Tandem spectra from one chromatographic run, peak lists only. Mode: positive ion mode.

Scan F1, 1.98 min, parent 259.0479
125.0075 : 16,
125.0223 : 10,
126.0121 : 81,
128.0654 : 8,
138.0936 : 7,
142.0480 : 8,
144.0258 : 8,
155.0710 : 9,
175.0853 : 7,
184.9987 : 6,
192.1082 : 13,
194.1080 : 9,
211.9443 : 7,
215.0625 : 10,
216.9953 : 6,
218.0557 : 6,
227.0798 : 5,
230.9320 : 10,
251.0814 : 6,
252.9583 : 6,
259.0494 : 100

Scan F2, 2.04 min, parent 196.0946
85.9419 : 6,
89.0589 : 9,
136.0390 : 9,
149.0714 : 10,
151.0944 : 7,
153.0642 : 5,
172.0231 : 9,
177.9582 : 7,
196.0918 : 100

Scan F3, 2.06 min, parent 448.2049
126.0525 : 8,
127.0901 : 7,
140.1163 : 5,
142.1229 : 4,
156.1451 : 5,
159.0590 : 4,
186.0673 : 5,
201.0669 : 5,
201.1201 : 4,
204.0528 : 7,
213.1000 : 4,
215.0794 : 9,
247.1449 : 7,
249.0695 : 4,
250.9922 : 4,
257.1950 : 6,
266.0896 : 5,
273.1492 : 6,
276.1264 : 12,
278.0922 : 5,
281.2039 : 4,
286.0986 : 5,
291.1501 : 5,
300.0403 : 4,
317.0597 : 4,
320.1386 : 8,
322.1473 : 4,
322.2293 : 4,
323.1683 : 7,
324.1562 : 5,
331.1473 : 5,
332.0269 : 6,
375.1532 : 5,
403.1673 : 4,
415.2431 : 6,
448.2042 : 100

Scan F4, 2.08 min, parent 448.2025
128.0841 : 6,
147.1114 : 6,
160.0397 : 5,
162.0753 : 12,
168.0890 : 5,
183.0984 : 5,
183.1325 : 5,
184.1415 : 5,
189.0901 : 5,
201.0694 : 9,
221.1029 : 5,
261.1041 : 5,
266.1548 : 5,
276.1404 : 7,
281.7192 : 7,
282.0641 : 5,
289.0518 : 5,
290.1855 : 5,
303.0127 : 5,
312.1588 : 12,
314.0773 : 5,
330.1509 : 4,
345.1396 : 5,
364.2307 : 10,
368.0851 : 6,
392.1770 : 12,
405.3015 : 5,
406.0132 : 5,
408.1853 : 5,
416.0709 : 5,
416.1089 : 5,
422.1931 : 6,
426.1364 : 6,
430.1735 : 9,
433.1430 : 6,
448.2014 : 100

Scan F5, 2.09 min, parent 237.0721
99.0804 : 6,
119.0884 : 5,
120.0789 : 4,
123.0856 : 4,
125.0548 : 4,
125.0930 : 5,
132.1057 : 6,
133.0846 : 5,
145.0711 : 6,
149.9070 : 4,
155.1122 : 7,
155.9734 : 4,
156.0717 : 4,
162.0279 : 4,
162.1321 : 4,
165.1264 : 5,
165.9654 : 4,
175.0874 : 4,
178.0895 : 3,
193.0348 : 6,
202.9249 : 7,
207.1322 : 8,
208.9400 : 6,
213.9214 : 3,
214.1056 : 5,
219.2099 : 5,
223.9765 : 4,
228.9030 : 5,
231.0087 : 4,
237.0712 : 100

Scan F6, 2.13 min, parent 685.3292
164.0835 : 7,
171.0765 : 10,
173.0885 : 7,
178.0862 : 7,
189.0915 : 7,
203.0679 : 7,
255.1155 : 10,
272.1245 : 12,
304.0785 : 10,
310.1517 : 22,
325.1245 : 14,
334.0993 : 10,
353.0939 : 8,
369.1931 : 8,
387.0703 : 7,
387.8951 : 14,
392.0718 : 7,
402.0349 : 7,
424.1525 : 10,
425.1707 : 13,
467.1860 : 7,
478.2547 : 7,
511.1384 : 13,
514.3044 : 7,
518.5820 : 8,
529.2605 : 8,
532.9552 : 7,
540.2565 : 9,
562.2374 : 11,
579.6421 : 7,
580.5463 : 8,
586.2697 : 10,
600.2308 : 7,
664.2045 : 8,
666.2264 : 7,
685.3303 : 100

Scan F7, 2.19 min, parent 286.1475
84.0791 : 7,
85.0379 : 4,
98.0567 : 7,
110.0496 : 8,
114.0295 : 7,
141.1003 : 19,
153.0631 : 6,
162.0798 : 6,
162.9758 : 6,
169.0937 : 12,
187.0068 : 6,
190.8675 : 8,
197.0832 : 7,
198.0251 : 8,
198.9632 : 4,
204.0722 : 8,
205.0755 : 5,
211.1068 : 100,
212.1079 : 13,
213.1285 : 9,
215.0234 : 8,
221.0928 : 6,
222.0723 : 6,
226.0886 : 4,
228.0263 : 11,
229.1210 : 7,
230.9715 : 5,
240.1531 : 5,
248.0076 : 5,
251.0647 : 6,
256.1151 : 7,
256.1545 : 5,
262.0990 : 12,
268.1317 : 11,
269.1479 : 6,
272.1265 : 5

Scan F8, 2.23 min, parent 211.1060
97.0637 : 32,
105.0335 : 46,
128.0663 : 26,
139.0417 : 42,
144.0012 : 39,
165.9927 : 28,
166.0966 : 33,
168.0665 : 94,
169.0957 : 100,
169.1286 : 44,
176.1019 : 36,
183.0914 : 32,
192.0668 : 42,
197.0715 : 39

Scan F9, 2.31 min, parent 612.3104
77.0370 : 9,
86.0578 : 10,
127.0363 : 7,
143.0833 : 11,
181.0090 : 7,
197.1250 : 7,
229.1245 : 7,
242.1479 : 9,
266.0217 : 7,
291.1149 : 10,
310.1465 : 12,
314.1013 : 7,
336.1852 : 11,
353.1912 : 8,
367.0930 : 7,
382.1858 : 8,
383.1899 : 7,
390.2200 : 7,
402.1565 : 7,
425.1671 : 11,
434.1697 : 10,
448.1352 : 8,
465.0511 : 8,
467.1414 : 7,
513.1786 : 7,
514.1210 : 7,
515.3114 : 9,
555.0060 : 7,
555.2887 : 7,
556.2773 : 9,
561.7018 : 7,
567.2902 : 10,
570.7024 : 10,
593.8741 : 8,
596.2906 : 7,
612.3091 : 100

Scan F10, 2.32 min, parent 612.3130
199.1422 : 12,
201.0874 : 11,
212.0748 : 12,
214.1351 : 8,
215.1816 : 10,
232.0142 : 8,
253.0476 : 7,
279.0505 : 15,
286.1398 : 8,
310.1557 : 8,
333.1044 : 9,
337.0780 : 10,
370.2222 : 10,
376.1472 : 8,
377.1385 : 9,
381.1483 : 8,
392.1715 : 9,
411.1979 : 8,
413.1613 : 9,
421.1396 : 10,
422.0552 : 9,
428.1828 : 11,
436.2157 : 8,
454.0066 : 11,
458.1879 : 8,
481.2527 : 8,
489.1932 : 9,
512.3031 : 9,
515.3004 : 8,
554.0656 : 10,
573.4459 : 11,
585.3212 : 10,
593.2643 : 12,
594.2966 : 9,
594.3384 : 12,
612.3138 : 100

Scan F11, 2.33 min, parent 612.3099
127.0481 : 9,
127.0821 : 9,
130.0444 : 8,
171.0734 : 10,
175.0909 : 7,
182.0896 : 7,
187.0703 : 7,
201.0840 : 8,
201.1213 : 7,
256.0795 : 7,
292.1227 : 7,
327.1804 : 11,
342.0302 : 8,
350.1145 : 7,
354.0288 : 7,
367.4459 : 7,
380.1842 : 7,
381.6559 : 10,
398.2512 : 7,
456.1923 : 7,
460.2344 : 8,
471.2163 : 8,
472.6736 : 8,
477.2253 : 7,
484.1930 : 7,
510.5099 : 7,
518.1915 : 8,
555.6361 : 8,
567.3052 : 9,
582.2765 : 9,
583.2147 : 8,
591.9140 : 9,
602.3600 : 7,
602.8707 : 7,
610.3110 : 11,
612.3112 : 100

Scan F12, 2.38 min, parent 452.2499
116.0682 : 5,
122.0740 : 5,
127.9803 : 6,
150.1015 : 13,
157.0663 : 5,
165.1128 : 7,
168.0706 : 5,
179.0761 : 5,
206.1129 : 4,
208.0991 : 5,
210.1134 : 6,
219.1573 : 15,
221.0614 : 5,
236.1850 : 8,
237.0587 : 5,
237.1905 : 7,
244.0972 : 6,
271.1232 : 6,
273.1361 : 6,
301.1365 : 7,
306.0595 : 5,
322.1732 : 4,
323.1612 : 4,
356.1284 : 8,
363.6558 : 5,
364.1656 : 4,
375.6860 : 6,
380.2079 : 6,
418.2387 : 5,
434.2519 : 5,
436.1950 : 5,
446.1122 : 5,
449.2290 : 8,
450.2229 : 8,
450.2558 : 8,
452.2505 : 100

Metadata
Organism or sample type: Homo sapiens
Acquired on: maXis impact HD
Study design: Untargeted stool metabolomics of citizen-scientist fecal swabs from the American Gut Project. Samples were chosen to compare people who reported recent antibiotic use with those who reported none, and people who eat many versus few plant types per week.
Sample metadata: extract: 90% ethanol-water; material: stool (fecal swab); method: reverse-phase C18 LC-MS, maXis Impact HD qTOF
Study: American Gut Phase 1 - Metabolomics
